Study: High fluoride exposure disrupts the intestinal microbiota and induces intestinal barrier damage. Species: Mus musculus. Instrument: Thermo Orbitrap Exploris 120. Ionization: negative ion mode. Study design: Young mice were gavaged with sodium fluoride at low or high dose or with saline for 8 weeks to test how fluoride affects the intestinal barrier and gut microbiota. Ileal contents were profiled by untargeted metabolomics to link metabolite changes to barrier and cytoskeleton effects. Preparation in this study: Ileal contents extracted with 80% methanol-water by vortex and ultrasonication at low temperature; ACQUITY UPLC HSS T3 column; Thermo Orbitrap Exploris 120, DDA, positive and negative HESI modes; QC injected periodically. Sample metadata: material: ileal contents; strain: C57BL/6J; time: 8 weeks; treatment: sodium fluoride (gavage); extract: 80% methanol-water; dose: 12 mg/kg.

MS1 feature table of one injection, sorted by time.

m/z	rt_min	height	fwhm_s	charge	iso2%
935.5539	4.72	6.5e5	2	1	-
285.2064	4.72	4.2e5	1	-	-
905.5585	4.72	4.0e5	2	-	-
439.2244	4.72	2.5e6	2	1	28
807.5031	4.72	1.7e6	2	1	-
503.1730	4.72	1.6e6	2	1	-
457.2952	4.72	7.8e5	3	1	-
311.2221	4.72	5.0e5	2	-	-
466.2437	4.72	4.5e5	2	-	-
434.2362	4.72	4.3e5	7	-	-
913.6022	4.72	3.8e5	2	-	-
593.3584	4.73	2.5e6	2	1	-
511.3266	4.73	1.7e6	3	-	-
197.8075	4.73	1.6e6	10	-	-
521.1837	4.73	1.4e6	2	1	-
481.3162	4.73	1.4e6	3	1	-
520.3636	4.73	8.9e5	2	1	-
634.3042	4.73	8.3e5	7	-	-
565.2468	4.73	7.7e5	3	-	-
521.2562	4.73	7.3e5	7	-	-
277.7695	4.73	6.6e5	10	-	-
875.4985	4.73	4.8e5	3	-	-
497.2753	4.73	4.1e5	6	-	-
316.6317	4.73	3.9e5	5	-	-
519.3433	4.73	3.8e5	2	-	-
476.2703	4.73	3.7e5	6	-	-
465.3214	4.73	2.3e6	4	1	-
296.6162	4.73	2.2e6	10	-	-
472.2445	4.73	2.2e6	5	-	-
513.2882	4.73	2.2e6	7	-	-
423.2741	4.73	1.3e6	3	1	-
505.3155	4.73	1.2e6	3	1	-
344.1890	4.73	1.1e6	4	1	-
479.3375	4.73	8.4e5	6	1	-
504.3035	4.73	4.8e5	6	-	-
153.8682	4.73	4.5e5	10	-	-
687.2440	4.73	4.3e5	2	-	-
553.2823	4.73	4.1e5	9	-	-
489.3212	4.73	1.5e6	3	1	-
195.8104	4.73	1.1e6	10	-	-
371.2904	4.73	6.6e5	2	-	-
875.5654	4.73	6.5e5	1	1	-
353.2321	4.73	3.8e5	5	-	-
491.3005	4.73	3.7e5	5	-	-
311.1680	4.73	3.7e5	7	-	-
501.2847	4.74	1.0e6	3	-	-
432.2203	4.74	9.0e5	12	-	-
297.1268	4.74	4.3e5	9	-	-
551.3214	4.74	4.3e5	3	-	-
234.8194	4.74	3.8e5	8	-	-
877.5817	4.74	2.5e6	3	1	-
553.3372	4.74	1.3e6	2	-	-
503.3006	4.74	1.1e6	7	-	-
571.2355	4.74	1.0e6	3	1	-
270.1704	4.74	6.1e5	3	-	-
231.9311	4.74	5.9e5	11	-	-
493.3159	4.74	3.7e5	11	-	-
136.8913	4.75	1.5e6	11	-	-
377.1991	4.75	1.2e6	6	1	-
387.2393	4.75	8.0e5	26	-	-
288.6188	4.75	7.9e5	10	-	-
225.0610	4.75	6.0e5	12	-	-
431.2429	4.75	5.8e5	2	-	-
485.3258	4.75	4.5e5	3	-	-
540.3344	4.75	4.3e5	5	1	-
461.2896	4.75	8.7e5	2	1	-
661.4297	4.75	5.4e5	3	-	-
227.1283	4.75	3.9e5	2	-	-
879.5969	4.76	3.3e6	3	1	-
485.2901	4.76	2.7e6	3	1	-
543.2985	4.76	2.3e6	3	1	-
514.2858	4.76	1.0e6	6	-	-
608.1318	4.76	3.9e5	5	-	-
509.2581	4.76	3.8e5	10	-	-
543.2623	4.76	5.4e5	7	-	-
629.3682	4.77	2.6e6	2	1	14
627.3523	4.77	1.5e6	3	1	-
691.2674	4.77	1.1e6	2	1	-
909.6113	4.77	9.1e5	2	-	-
721.5243	4.77	7.7e5	2	1	-
837.5470	4.77	7.5e5	3	1	-
90.6193	4.77	7.1e5	2	-	-
999.6288	4.77	6.7e5	2	-	-
425.2897	4.77	5.4e5	3	1	-
907.5923	4.77	4.7e5	3	1	-
90.7308	4.77	4.0e5	2	-	-
557.2059	4.77	3.7e5	6	-	-
569.2777	4.77	3.7e5	10	-	-
386.2360	4.77	3.1e6	26	-	-
475.2669	4.77	1.1e6	6	-	-
467.2640	4.77	9.7e5	6	-	-
555.2114	4.77	8.5e5	8	-	-
393.2634	4.77	7.0e5	3	-	-
473.2903	4.77	5.3e5	2	-	-
627.3192	4.77	4.3e5	2	1	-
657.3201	4.77	4.3e5	3	1	-
570.3421	4.77	4.2e5	7	-	-
410.2358	4.78	2.4e6	24	-	-
829.5446	4.78	1.3e6	3	1	-
439.2689	4.78	1.1e6	3	1	-
827.5287	4.78	6.2e5	3	1	-
486.3430	4.78	5.1e5	2	-	-
801.5504	4.78	4.2e5	2	-	-
871.5910	4.78	3.3e6	2	1	-
526.3205	4.78	1.6e6	2	1	-
631.2419	4.78	9.3e5	2	1	-
928.6523	4.78	6.5e5	2	-	-
279.7665	4.78	6.5e5	10	-	-
661.2746	4.78	5.9e5	11	-	-
419.3156	4.78	4.2e5	3	1	-
378.2311	4.78	4.0e5	5	-	-
997.6143	4.78	3.8e5	2	-	-
503.3355	4.78	3.7e5	8	-	-
469.2797	4.79	1.9e6	4	-	-
305.1239	4.79	1.7e6	10	-	-
620.2884	4.79	1.4e6	2	1	-
871.2798	4.79	3.9e5	5	1	-
563.2306	4.79	3.2e6	3	1	-
869.5763	4.79	2.8e6	3	1	-
886.5835	4.79	1.2e6	2	1	24
884.5681	4.79	9.9e5	2	1	-
521.1841	4.79	9.4e5	3	-	-
927.6357	4.79	4.5e5	4	-	-
476.3008	4.79	3.8e5	2	-	-
594.2402	4.79	3.8e5	3	-	-
596.2341	4.80	2.0e6	3	1	-
514.2754	4.80	1.1e6	2	-	-
112.9853	4.80	8.1e5	12	-	-
429.2635	4.80	6.7e5	2	-	-
516.2712	4.80	5.9e5	3	-	-
527.3030	4.80	3.7e5	3	-	-
255.1596	4.80	2.8e6	2	1	-
654.2725	4.80	1.9e6	2	1	13
881.6122	4.80	1.4e6	3	1	17
372.1840	4.80	8.1e5	8	1	-
962.6339	4.80	8.0e5	3	1	19
519.3304	4.80	7.2e5	3	-	-
477.3212	4.80	7.1e5	8	-	-
321.2063	4.80	6.8e5	3	1	-
536.2997	4.80	5.4e5	8	-	-
351.2173	4.80	3.9e5	4	-	-
285.2064	4.81	8.6e5	4	1	-
495.3309	4.81	7.5e5	5	1	-
297.1175	4.81	6.6e5	9	-	-
387.2524	4.81	6.2e5	2	-	-
305.6255	4.81	5.8e5	11	-	-
675.2069	4.81	5.2e5	2	-	-
525.2517	4.81	3.2e6	6	1	-
587.2304	4.81	5.3e5	3	-	-
449.2891	4.81	5.9e5	3	-	-
260.1082	4.81	5.1e5	10	-	-
192.9283	4.81	4.9e5	6	-	-
793.5232	4.81	4.3e5	3	-	-
237.1160	4.82	6.0e5	5	-	-
265.1439	4.82	1.5e6	2	1	-
243.1596	4.82	1.4e6	3	1	-
926.6341	4.82	6.8e5	4	-	-
855.5598	4.82	6.0e5	2	1	-
533.3116	4.83	2.4e6	3	1	-
554.3150	4.83	2.0e6	7	1	-
618.2728	4.83	1.5e6	2	1	-
895.5903	4.83	1.0e6	3	1	25
128.0098	4.83	8.2e5	12	-	-
924.6229	4.83	7.4e5	2	1	-
545.3132	4.83	5.1e5	5	-	-
221.5864	4.83	4.9e5	8	-	-
239.1647	4.83	4.2e5	2	-	-
615.2251	4.83	1.7e6	3	1	-
893.5757	4.83	1.4e6	3	1	-
561.3057	4.83	9.5e5	3	1	-
465.3031	4.84	3.0e6	11	-	-
921.5717	4.84	2.0e6	3	1	-
944.5879	4.84	1.1e6	2	1	-
581.2401	4.84	6.5e5	3	1	-
370.2045	4.84	5.5e5	3	1	-
607.4202	4.84	5.1e5	10	-	-
429.2423	4.84	4.6e5	2	-	-
574.2958	4.84	4.1e5	2	-	-
491.3371	4.84	3.9e5	6	-	-
638.2446	4.84	2.0e6	2	1	18
501.2853	4.84	1.8e6	3	1	-
526.3215	4.84	7.5e5	2	-	-
393.2271	4.84	6.9e5	3	-	-
833.5166	4.84	6.2e5	5	1	-
193.0865	4.84	6.1e5	2	-	-
511.2723	4.84	6.0e5	11	1	-
907.5956	4.85	8.3e5	3	1	-
547.3265	4.85	6.0e5	4	1	-
218.8521	4.85	4.3e5	7	-	-
960.6158	4.85	2.3e6	3	-	-
783.5760	4.85	2.3e6	2	1	17
391.2841	4.85	2.1e6	2	1	-
221.0851	4.85	1.3e6	5	-	-
478.3161	4.85	1.2e6	3	1	-
491.2095	4.85	1.2e6	2	1	-
809.5188	4.85	1.0e6	3	1	-
568.3046	4.85	5.4e5	2	1	-
601.2457	4.85	4.4e5	3	1	-
489.3208	4.85	3.8e5	2	1	-
588.3083	4.86	7.5e5	2	1	37
